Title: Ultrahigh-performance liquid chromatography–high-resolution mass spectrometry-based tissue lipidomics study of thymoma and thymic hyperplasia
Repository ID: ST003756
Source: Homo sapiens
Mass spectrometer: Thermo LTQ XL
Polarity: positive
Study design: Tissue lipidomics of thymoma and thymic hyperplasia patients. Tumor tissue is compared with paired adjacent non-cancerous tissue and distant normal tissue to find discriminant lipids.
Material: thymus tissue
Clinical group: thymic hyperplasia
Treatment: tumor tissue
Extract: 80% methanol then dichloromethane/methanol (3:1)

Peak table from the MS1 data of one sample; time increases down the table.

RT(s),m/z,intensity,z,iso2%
404,237.113,5.0e3,-,-
404,294.577,4.6e3,-,-
405,758.640,5.8e4,1,-
405,758.494,4.5e4,-,-
405,759.528,2.8e4,-,-
405,758.409,1.3e4,3,-
405,784.502,1.0e4,1,-
405,759.746,8.9e3,1,-
405,704.596,8.7e3,-,-
405,823.543,5.3e3,-,-
405,761.311,5.3e3,-,-
406,790.548,9.4e3,2,-
406,800.092,8.6e3,-,-
406,758.799,8.2e3,-,-
406,174.128,7.4e3,-,-
406,1169.830,6.7e3,-,-
406,180.081,4.9e3,-,-
407,758.769,1.4e4,-,-
407,196.149,9.1e3,-,-
407,411.769,8.7e3,-,-
407,192.856,4.9e3,-,-
408,822.539,1.3e4,-,-
409,806.566,5.7e4,1,-
409,784.610,4.5e4,1,-
409,784.553,4.0e4,1,-
409,785.556,1.9e4,-,-
409,784.530,1.1e4,-,-
409,782.538,9.0e3,-,-
409,784.647,7.2e3,-,-
409,212.149,4.9e3,-,-
409,789.543,4.8e3,-,-
409,384.336,1.4e4,-,-
409,784.670,8.5e3,-,-
409,854.576,7.2e3,1,-
409,100.075,6.4e3,-,-
409,200.020,6.1e3,-,-
410,758.623,2.5e4,-,-
410,522.596,7.2e3,-,-
410,618.398,7.0e3,-,-
410,966.234,6.7e3,-,-
